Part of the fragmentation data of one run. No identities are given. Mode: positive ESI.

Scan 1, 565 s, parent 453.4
- STRONG, above 30% of base peak: 453.3
- MEDIUM, 10-30%: 392.1, 413.7, 451.3
- WEAK, below 10%: 162.0, 210.9, 318.9, 351.3, 382.9, 385.2, 385.2, 386.2, 413.2, 453.2

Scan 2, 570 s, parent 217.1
- STRONG, above 30% of base peak: 217.1
- WEAK, below 10%: 73.4, 133.9, 137.1, 150.0, 157.0, 159.0, 159.3, 161.1, 175.1, 185.0, 203.3, 205.2, 217.2

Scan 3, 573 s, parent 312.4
- STRONG, above 30% of base peak: 312.3
- WEAK, below 10%: 92.1, 145.7, 159.0, 166.0, 169.2, 206.1, 242.9, 273.9, 278.4, 294.2, 310.1, 310.3, 312.2

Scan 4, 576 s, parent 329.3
- STRONG, above 30% of base peak: 329.2
- MEDIUM, 10-30%: 127.1, 261.1, 329.1
- WEAK, below 10%: 116.1, 175.1, 185.6, 223.0, 278.2, 286.3, 287.7, 310.3, 313.3, 329.2

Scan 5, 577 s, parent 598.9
- STRONG, above 30% of base peak: 598.9
- MEDIUM, 10-30%: 226.9, 362.9, 587.4, 595.9, 596.4, 596.5, 596.9
- WEAK, below 10%: 159.0, 259.3, 430.9, 460.9, 595.4, 597.4

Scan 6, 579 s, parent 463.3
- STRONG, above 30% of base peak: 126.1, 159.0, 207.0, 209.0, 226.7, 235.2, 260.4, 273.8, 293.2, 325.1, 367.0, 447.3, 460.4, 463.3

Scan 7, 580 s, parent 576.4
- STRONG, above 30% of base peak: 576.4
- MEDIUM, 10-30%: 573.4, 573.9, 574.4
- WEAK, below 10%: 226.9, 349.9, 371.1, 380.3, 407.3, 442.9, 507.1, 573.3, 574.9, 576.7

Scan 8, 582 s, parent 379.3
- STRONG, above 30% of base peak: 379.3
- MEDIUM, 10-30%: 149.0, 159.0
- WEAK, below 10%: 109.1, 149.1, 167.0, 178.0, 186.6, 221.1, 226.9, 264.7, 301.1, 301.1, 376.3

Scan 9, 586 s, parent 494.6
- STRONG, above 30% of base peak: 494.6
- MEDIUM, 10-30%: 226.9
- WEAK, below 10%: 144.1, 159.0, 242.3, 288.9, 336.1, 362.9, 384.3, 447.8, 451.2, 475.8, 492.5, 492.8

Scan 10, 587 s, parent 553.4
- STRONG, above 30% of base peak: 553.4
- MEDIUM, 10-30%: 546.0, 550.6, 551.4
- WEAK, below 10%: 149.5, 173.2, 323.2, 380.2, 486.2, 511.3, 512.3, 516.8, 528.0, 543.4

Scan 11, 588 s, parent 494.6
- STRONG, above 30% of base peak: 494.6
- MEDIUM, 10-30%: 227.0
- WEAK, below 10%: 180.4, 261.3, 270.3, 288.9, 329.2, 362.9, 449.3, 453.1, 479.4, 492.5, 494.3, 494.3

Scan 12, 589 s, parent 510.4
- STRONG, above 30% of base peak: 508.6, 510.3
- MEDIUM, 10-30%: 507.3, 508.3
- WEAK, below 10%: 210.6, 214.7, 255.1, 380.3, 427.2, 469.2, 507.8, 507.9, 508.8, 510.5

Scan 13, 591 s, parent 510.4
- STRONG, above 30% of base peak: 508.6, 510.3
- MEDIUM, 10-30%: 226.9, 499.4, 507.3, 510.5
- WEAK, below 10%: 298.2, 306.9, 373.7, 373.9, 397.2, 442.9, 508.3, 510.6

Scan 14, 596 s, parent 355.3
- STRONG, above 30% of base peak: 355.3
- MEDIUM, 10-30%: 353.3
- WEAK, below 10%: 99.1, 154.1, 162.9, 213.2, 217.1, 261.4, 288.9, 331.3, 332.0, 353.2, 353.3, 353.3

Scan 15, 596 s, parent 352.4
- STRONG, above 30% of base peak: 186.1, 187.1, 331.3, 350.2, 352.4
- MEDIUM, 10-30%: 107.1, 157.1, 172.1, 227.0, 275.1, 313.9, 314.3, 333.3, 349.2

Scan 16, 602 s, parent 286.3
- STRONG, above 30% of base peak: 284.3, 286.3
- WEAK, below 10%: 57.4, 78.7, 123.1, 134.0, 140.1, 147.0, 190.5, 229.1, 256.0, 268.3, 282.5, 286.1

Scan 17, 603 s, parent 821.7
- STRONG, above 30% of base peak: 227.0, 821.6
- MEDIUM, 10-30%: 362.9, 413.3, 430.9
- WEAK, below 10%: 184.1, 228.0, 372.5, 522.6, 548.9, 557.0, 689.8, 818.6, 819.6

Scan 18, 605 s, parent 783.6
- STRONG, above 30% of base peak: 393.3, 394.3, 413.3
- MEDIUM, 10-30%: 414.3
- WEAK, below 10%: 189.0, 281.2, 301.1, 395.3, 415.3

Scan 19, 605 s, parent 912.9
- STRONG, above 30% of base peak: 522.6, 523.6
- MEDIUM, 10-30%: 413.3, 524.6
- WEAK, below 10%: 251.0, 280.9, 414.3, 520.3, 520.6, 525.6, 909.6

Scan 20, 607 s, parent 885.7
- STRONG, above 30% of base peak: 413.3, 495.3
- MEDIUM, 10-30%: 496.3
- WEAK, below 10%: 301.1, 414.3, 494.6, 497.3, 885.6

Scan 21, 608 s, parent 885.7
- STRONG, above 30% of base peak: 413.3, 495.3
- MEDIUM, 10-30%: 414.3, 494.6, 496.3
- WEAK, below 10%: 362.9, 495.6, 497.3, 498.9, 885.6

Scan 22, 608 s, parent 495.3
- STRONG, above 30% of base peak: 414.3, 495.3
- MEDIUM, 10-30%: 227.0, 293.2, 362.9, 413.3, 415.3, 495.6
- WEAK, below 10%: 159.0, 265.8, 429.2, 493.3, 493.6, 495.5

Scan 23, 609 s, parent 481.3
- STRONG, above 30% of base peak: 413.3, 414.3
- MEDIUM, 10-30%: 481.3, 481.6
- WEAK, below 10%: 89.2, 184.9, 236.2, 301.1, 350.4, 375.4, 411.3, 415.3, 474.8, 479.4

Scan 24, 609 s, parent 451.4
- STRONG, above 30% of base peak: 413.3
- MEDIUM, 10-30%: 414.3, 451.4
- WEAK, below 10%: 189.0

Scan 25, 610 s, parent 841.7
- STRONG, above 30% of base peak: 227.0, 413.3, 414.3, 451.4
- MEDIUM, 10-30%: 159.0, 296.9, 362.9, 430.9, 452.4, 566.9, 702.9, 703.8
- WEAK, below 10%: 288.9, 568.9

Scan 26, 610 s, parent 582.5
- STRONG, above 30% of base peak: 582.4
- WEAK, below 10%: 115.1, 133.0, 159.0, 184.9, 214.1, 230.2, 272.2, 350.1, 451.4, 564.5, 579.4, 580.4, 580.5

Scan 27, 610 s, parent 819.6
- STRONG, above 30% of base peak: 429.2
- MEDIUM, 10-30%: 227.0, 413.3, 427.3, 430.2, 430.9, 431.2, 432.2, 816.5
- WEAK, below 10%: 191.9, 336.9, 362.9, 415.3, 427.2

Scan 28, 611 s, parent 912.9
- STRONG, above 30% of base peak: 522.6, 523.6
- MEDIUM, 10-30%: 524.6
- WEAK, below 10%: 216.9, 217.1, 266.0, 288.9, 391.2, 430.9, 472.2, 708.9, 880.3, 881.6, 909.7

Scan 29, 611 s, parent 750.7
- STRONG, above 30% of base peak: 413.3, 414.3
- MEDIUM, 10-30%: 227.0, 301.1, 415.3, 447.9, 748.9
- WEAK, below 10%: 254.1, 329.1, 413.5, 581.3, 746.6, 747.9, 750.5

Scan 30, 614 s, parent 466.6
- STRONG, above 30% of base peak: 466.5
- MEDIUM, 10-30%: 466.3
- WEAK, below 10%: 159.0, 182.4, 227.0, 242.3, 271.3, 427.3, 462.8, 463.3, 463.3, 463.8, 464.3, 466.8

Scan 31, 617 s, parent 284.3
- STRONG, above 30% of base peak: 284.3
- WEAK, below 10%: 96.9, 127.1, 128.1, 149.1, 159.1, 173.4, 184.2, 208.2, 243.1, 243.9, 245.9, 266.3, 280.3

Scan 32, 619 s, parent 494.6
- STRONG, above 30% of base peak: 494.6
- MEDIUM, 10-30%: 227.0
- WEAK, below 10%: 95.1, 159.0, 220.9, 288.9, 294.9, 321.2, 327.2, 408.2, 413.3, 427.3, 492.2, 492.5

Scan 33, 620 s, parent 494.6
- STRONG, above 30% of base peak: 494.6
- MEDIUM, 10-30%: 227.0
- WEAK, below 10%: 159.0, 270.4, 288.9, 294.9, 321.2, 362.9, 413.3, 414.3, 427.3, 491.3, 492.6, 494.4

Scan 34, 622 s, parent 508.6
- STRONG, above 30% of base peak: 508.6
- MEDIUM, 10-30%: 306.9, 330.3, 395.7, 439.2, 442.9, 443.2, 464.3, 506.8, 508.3
- WEAK, below 10%: 98.1, 147.3, 256.3, 441.2

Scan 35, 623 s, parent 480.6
- STRONG, above 30% of base peak: 480.5
- MEDIUM, 10-30%: 413.3
- WEAK, below 10%: 88.4, 184.9, 196.6, 227.0, 252.9, 257.3, 284.8, 327.2, 411.3, 413.3, 433.4, 478.3

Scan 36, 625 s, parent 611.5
- STRONG, above 30% of base peak: 611.4
- MEDIUM, 10-30%: 611.1
- WEAK, below 10%: 140.5, 173.1, 185.1, 212.1, 227.0, 257.2, 306.9, 316.4, 446.7, 608.9, 609.4, 609.4

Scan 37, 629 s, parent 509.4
- STRONG, above 30% of base peak: 507.3, 509.3, 509.6
- MEDIUM, 10-30%: 108.1, 256.3, 257.3, 270.3, 371.2, 441.3, 442.3, 447.4, 453.8, 505.4, 509.2

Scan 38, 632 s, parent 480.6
- STRONG, above 30% of base peak: 441.3, 480.6
- MEDIUM, 10-30%: 442.3, 477.3
- WEAK, below 10%: 122.9, 184.9, 270.3, 312.7, 317.3, 320.9, 444.3, 477.4, 480.3, 480.7

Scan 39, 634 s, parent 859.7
- STRONG, above 30% of base peak: 441.3, 442.3
- MEDIUM, 10-30%: 171.0, 226.9, 522.6, 859.5
- WEAK, below 10%: 315.2, 326.9, 440.5, 443.3, 444.3, 550.8, 856.8, 857.6

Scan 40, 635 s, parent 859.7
- STRONG, above 30% of base peak: 441.3, 442.3
- MEDIUM, 10-30%: 227.0, 859.5
- WEAK, below 10%: 266.0, 439.3, 443.3, 522.6, 523.6, 660.8, 728.8, 859.6

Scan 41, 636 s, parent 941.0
- STRONG, above 30% of base peak: 227.0, 522.6, 523.6
- MEDIUM, 10-30%: 245.1, 362.9, 366.0, 441.3, 524.6, 634.9, 827.0
- WEAK, below 10%: 243.9, 266.0, 420.8, 652.9

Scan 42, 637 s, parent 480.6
- STRONG, above 30% of base peak: 441.3, 480.6
- MEDIUM, 10-30%: 242.3, 413.3, 442.3, 443.3, 477.3
- WEAK, below 10%: 108.0, 177.1, 197.0, 256.3, 260.3, 355.2, 480.2

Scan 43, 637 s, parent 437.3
- STRONG, above 30% of base peak: 437.2
- MEDIUM, 10-30%: 184.9, 243.8, 245.2, 252.9, 271.0, 320.9, 371.2, 374.8, 388.9, 437.2
- WEAK, below 10%: 75.2, 239.1, 435.3

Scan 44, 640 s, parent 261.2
- STRONG, above 30% of base peak: 261.1
- WEAK, below 10%: 47.3, 52.5, 122.1, 129.1, 133.0, 134.9, 164.9, 179.0, 181.0, 248.1, 257.2, 259.1, 259.1

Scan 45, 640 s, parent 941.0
- STRONG, above 30% of base peak: 226.9, 522.6, 523.6
- MEDIUM, 10-30%: 159.0, 430.9, 566.9, 741.9
- WEAK, below 10%: 213.0, 300.2, 364.0, 441.3, 524.6, 526.4, 762.8

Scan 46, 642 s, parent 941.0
- STRONG, above 30% of base peak: 522.6
- MEDIUM, 10-30%: 227.0, 362.9, 523.6, 524.6
- WEAK, below 10%: 49.6, 218.9, 294.9, 375.0, 385.1, 444.9, 498.9, 624.8, 940.6

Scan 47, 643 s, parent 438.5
- STRONG, above 30% of base peak: 438.5
- WEAK, below 10%: 107.1, 159.0, 176.1, 226.9, 243.9, 257.1, 315.2, 326.2, 371.2, 435.3, 436.3, 438.1, 438.2

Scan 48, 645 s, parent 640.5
- STRONG, above 30% of base peak: 640.4
- MEDIUM, 10-30%: 163.2, 227.0, 233.0, 571.5, 603.8, 638.5, 640.6
- WEAK, below 10%: 159.0, 331.2, 441.3, 599.9, 637.1, 637.4

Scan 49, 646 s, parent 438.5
- STRONG, above 30% of base peak: 438.5
- WEAK, below 10%: 186.9, 227.0, 242.3, 288.9, 301.1, 315.2, 328.7, 371.2, 372.2, 433.5, 438.2, 438.3, 438.3

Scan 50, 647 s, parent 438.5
- STRONG, above 30% of base peak: 438.5
- WEAK, below 10%: 199.0, 215.8, 226.9, 242.3, 255.2, 275.9, 301.2, 315.2, 371.2, 436.1, 438.2, 438.4, 438.8

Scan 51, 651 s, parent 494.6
- STRONG, above 30% of base peak: 494.6
- MEDIUM, 10-30%: 227.0, 362.9
- WEAK, below 10%: 159.0, 288.9, 320.9, 453.8, 455.3, 456.3, 463.3, 471.8, 491.3, 492.3, 492.5

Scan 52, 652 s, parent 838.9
- STRONG, above 30% of base peak: 159.0, 227.0, 566.9
- MEDIUM, 10-30%: 293.0, 362.9, 421.3, 430.9, 441.3, 634.9, 634.9, 702.9, 771.5, 772.5, 838.8

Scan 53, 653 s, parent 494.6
- STRONG, above 30% of base peak: 494.6
- MEDIUM, 10-30%: 227.0
- WEAK, below 10%: 91.0, 159.0, 163.7, 294.9, 362.9, 455.3, 456.3, 463.3, 465.8, 471.8, 491.3, 492.5

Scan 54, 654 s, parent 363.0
- STRONG, above 30% of base peak: 159.0, 227.0
- MEDIUM, 10-30%: 228.0, 361.1, 363.2
- WEAK, below 10%: 133.1, 160.0, 222.1, 228.0, 360.3, 361.2, 361.3, 362.7, 363.2

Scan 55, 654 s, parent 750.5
- STRONG, above 30% of base peak: 709.4, 710.4, 711.4
- MEDIUM, 10-30%: 712.4
- WEAK, below 10%: 227.0, 693.3, 713.4, 746.8

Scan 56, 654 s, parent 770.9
- STRONG, above 30% of base peak: 227.0, 362.9, 634.9
- MEDIUM, 10-30%: 63.6, 253.0, 294.9, 430.9, 455.3, 498.9, 566.9, 567.9, 635.9, 687.6, 702.9

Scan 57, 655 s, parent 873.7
- STRONG, above 30% of base peak: 227.0, 441.3, 455.3
- MEDIUM, 10-30%: 159.0, 252.9, 266.0, 362.9, 430.9, 442.3, 455.3, 456.3, 457.3, 498.9, 566.9

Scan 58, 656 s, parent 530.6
- STRONG, above 30% of base peak: 530.5
- MEDIUM, 10-30%: 159.0, 227.0, 361.2, 455.3
- WEAK, below 10%: 193.9, 197.0, 320.9, 397.2, 419.8, 491.3, 492.3, 492.4, 530.4

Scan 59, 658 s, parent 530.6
- STRONG, above 30% of base peak: 530.5
- MEDIUM, 10-30%: 227.0, 455.3
- WEAK, below 10%: 159.0, 162.9, 184.9, 197.0, 210.1, 252.9, 359.1, 369.3, 401.3, 491.3, 527.3

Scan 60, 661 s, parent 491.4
- STRONG, above 30% of base peak: 89.9, 258.2, 270.3, 337.2, 488.8, 489.3, 491.3
- MEDIUM, 10-30%: 94.9, 141.0, 242.3, 352.9, 361.8, 421.2, 450.3

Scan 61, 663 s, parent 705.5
- STRONG, above 30% of base peak: 227.0, 430.9, 705.4
- MEDIUM, 10-30%: 159.0, 417.2, 566.9, 705.5
- WEAK, below 10%: 277.1, 294.9, 345.2, 362.9, 401.2, 498.9, 565.2

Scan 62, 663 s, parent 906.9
- STRONG, above 30% of base peak: 227.0
- MEDIUM, 10-30%: 228.0, 362.9, 430.9, 455.3, 494.6, 502.9, 566.9, 634.9, 702.9, 770.9, 903.6, 904.6
- WEAK, below 10%: 438.5

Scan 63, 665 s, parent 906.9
- STRONG, above 30% of base peak: 227.0, 362.9, 770.9
- MEDIUM, 10-30%: 159.0, 291.1, 294.9, 336.9, 498.9, 566.9, 634.9, 702.9, 771.9, 838.8, 903.6

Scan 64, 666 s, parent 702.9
- STRONG, above 30% of base peak: 227.0, 362.9, 430.9
- MEDIUM, 10-30%: 401.9, 417.2, 431.9, 498.9, 566.9, 634.9, 700.4, 701.4
- WEAK, below 10%: 159.0, 401.2, 670.5

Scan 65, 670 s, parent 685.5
- STRONG, above 30% of base peak: 683.4, 685.4
- MEDIUM, 10-30%: 130.0, 159.0, 227.0, 269.1, 345.2, 362.9, 503.3, 622.3, 642.5, 681.5
- WEAK, below 10%: 346.8, 419.2

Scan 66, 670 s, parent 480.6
- STRONG, above 30% of base peak: 480.5
- MEDIUM, 10-30%: 441.3, 478.3
- WEAK, below 10%: 99.0, 226.9, 227.0, 376.7, 437.3, 477.4, 478.1, 478.3, 479.1, 480.6, 480.9

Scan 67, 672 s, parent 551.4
- STRONG, above 30% of base peak: 497.3, 498.3, 508.5, 551.4
- MEDIUM, 10-30%: 256.3, 481.3, 509.6, 549.4
- WEAK, below 10%: 186.2, 441.2, 455.3, 499.3, 548.6, 551.6

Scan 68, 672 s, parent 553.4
- STRONG, above 30% of base peak: 497.3, 498.3
- MEDIUM, 10-30%: 441.2, 508.5, 509.5, 550.6, 551.4, 551.6
- WEAK, below 10%: 174.9, 215.1, 227.0, 499.3, 553.3, 553.4

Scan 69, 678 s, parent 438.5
- STRONG, above 30% of base peak: 438.5
- WEAK, below 10%: 56.7, 159.0, 214.2, 220.6, 277.3, 301.0, 306.9, 327.4, 341.7, 371.2, 395.4, 436.3, 438.2

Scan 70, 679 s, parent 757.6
- STRONG, above 30% of base peak: 712.4, 713.4, 757.5
- MEDIUM, 10-30%: 226.9, 322.5, 711.4, 714.4, 755.4
- WEAK, below 10%: 253.9, 352.8, 412.1, 657.3, 713.3, 755.7

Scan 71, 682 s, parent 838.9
- STRONG, above 30% of base peak: 227.0
- MEDIUM, 10-30%: 159.0, 201.0, 362.9, 430.9, 566.9, 567.9, 634.9, 702.9
- WEAK, below 10%: 102.0, 174.1, 266.0, 394.3, 770.8

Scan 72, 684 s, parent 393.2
- STRONG, above 30% of base peak: 393.2
- MEDIUM, 10-30%: 159.0, 226.9
- WEAK, below 10%: 116.5, 149.0, 186.9, 269.1, 322.2, 390.2, 391.1, 391.2, 391.2, 393.3, 393.4

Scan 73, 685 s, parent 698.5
- STRONG, above 30% of base peak: 227.0, 430.9, 566.9, 698.5
- MEDIUM, 10-30%: 159.0, 362.9, 498.9, 527.3, 629.9
- WEAK, below 10%: 207.7, 218.9, 294.9, 361.0, 634.9

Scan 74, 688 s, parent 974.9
- STRONG, above 30% of base peak: 227.0, 362.9, 702.9
- MEDIUM, 10-30%: 266.0, 294.9, 430.9, 523.6, 566.9, 634.9, 770.9, 829.9, 838.8, 903.6
- WEAK, below 10%: 483.3

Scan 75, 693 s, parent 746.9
- STRONG, above 30% of base peak: 709.4
- MEDIUM, 10-30%: 320.9, 710.4, 711.4, 744.8, 746.8
- WEAK, below 10%: 49.2, 147.0, 227.0, 469.9, 628.4, 651.5, 661.4, 693.3

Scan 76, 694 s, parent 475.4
- STRONG, above 30% of base peak: 475.4
- MEDIUM, 10-30%: 473.3
- WEAK, below 10%: 149.0, 242.3, 317.7, 363.2, 407.0, 416.3, 472.5, 472.7, 473.3, 473.5, 475.3, 475.5

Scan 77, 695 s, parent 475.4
- STRONG, above 30% of base peak: 475.4
- MEDIUM, 10-30%: 473.3
- WEAK, below 10%: 127.2, 184.9, 320.9, 341.2, 431.4, 472.5, 473.2, 473.2, 473.5, 475.3, 475.3, 475.5

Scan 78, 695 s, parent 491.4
- STRONG, above 30% of base peak: 491.4
- MEDIUM, 10-30%: 227.0, 242.3, 270.3
- WEAK, below 10%: 159.0, 319.8, 352.9, 363.4, 387.1, 424.2, 453.8, 472.4, 488.5, 491.3

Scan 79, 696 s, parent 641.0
- STRONG, above 30% of base peak: 639.4
- MEDIUM, 10-30%: 159.0, 227.0, 283.3, 284.3, 296.3, 362.9, 541.4, 606.9, 638.4, 639.2, 639.3, 640.9
- WEAK, below 10%: 413.1

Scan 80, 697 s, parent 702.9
- STRONG, above 30% of base peak: 159.0, 227.0, 362.9, 430.9, 699.0, 699.5
- MEDIUM, 10-30%: 345.2, 363.9, 431.9, 432.9, 498.9, 566.9, 700.0, 701.4

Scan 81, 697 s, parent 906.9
- STRONG, above 30% of base peak: 226.9
- MEDIUM, 10-30%: 159.0, 362.9, 430.9, 634.9, 770.8, 904.6
- WEAK, below 10%: 266.0, 405.1, 498.9, 566.9, 634.8, 704.9, 828.6

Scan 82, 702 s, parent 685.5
- STRONG, above 30% of base peak: 683.4, 685.4
- MEDIUM, 10-30%: 159.0, 226.9, 355.1, 378.9, 462.9, 683.3
- WEAK, below 10%: 264.9, 266.0, 331.2, 344.0, 479.9, 543.4

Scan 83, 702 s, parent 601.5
- STRONG, above 30% of base peak: 601.4
- MEDIUM, 10-30%: 226.9, 362.9
- WEAK, below 10%: 122.1, 159.0, 193.0, 311.3, 331.1, 366.9, 459.3, 557.4, 564.4, 570.8, 584.5

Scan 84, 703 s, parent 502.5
- STRONG, above 30% of base peak: 502.5
- MEDIUM, 10-30%: 184.9, 227.0, 228.0
- WEAK, below 10%: 187.1, 365.0, 388.9, 433.2, 437.2, 458.4, 460.4, 492.4, 499.8, 500.4

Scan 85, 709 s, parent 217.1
- STRONG, above 30% of base peak: 217.1
- WEAK, below 10%: 60.3, 119.1, 215.1, 215.1

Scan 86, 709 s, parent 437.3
- STRONG, above 30% of base peak: 371.2, 437.2
- MEDIUM, 10-30%: 155.1, 201.6, 435.3
- WEAK, below 10%: 184.9, 215.2, 242.3, 269.0, 271.2, 287.1, 373.2, 389.2, 434.3

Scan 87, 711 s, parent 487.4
- STRONG, above 30% of base peak: 487.4
- WEAK, below 10%: 160.0, 227.0, 333.1, 349.0, 353.2, 354.9, 362.1, 376.8, 418.1, 448.4, 485.3, 485.8, 487.2

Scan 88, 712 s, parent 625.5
- STRONG, above 30% of base peak: 625.5
- WEAK, below 10%: 227.0, 311.3, 352.9, 362.9, 373.2, 420.9, 483.4, 484.4, 599.5, 623.4, 623.7, 625.4, 625.6

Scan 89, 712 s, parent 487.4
- STRONG, above 30% of base peak: 487.4
- MEDIUM, 10-30%: 485.3
- WEAK, below 10%: 159.0, 190.8, 226.9, 375.2, 402.9, 407.3, 442.3, 484.3, 484.5, 484.8, 485.4, 487.3

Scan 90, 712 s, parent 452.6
- STRONG, above 30% of base peak: 452.5
- MEDIUM, 10-30%: 230.9, 419.3, 452.8
- WEAK, below 10%: 220.1, 242.3, 261.0, 360.3, 362.9, 385.2, 394.2, 404.0, 452.2

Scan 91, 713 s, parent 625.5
- STRONG, above 30% of base peak: 625.5
- WEAK, below 10%: 226.9, 257.1, 373.2, 483.4, 622.7, 623.4

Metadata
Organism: Cyanobacteria
Instrument: maXis
Preparation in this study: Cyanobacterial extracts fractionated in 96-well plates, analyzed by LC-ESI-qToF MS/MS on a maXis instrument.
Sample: method: LC-ESI-qToF MS/MS, maXis
Dataset: Cyanobacteria
Accession: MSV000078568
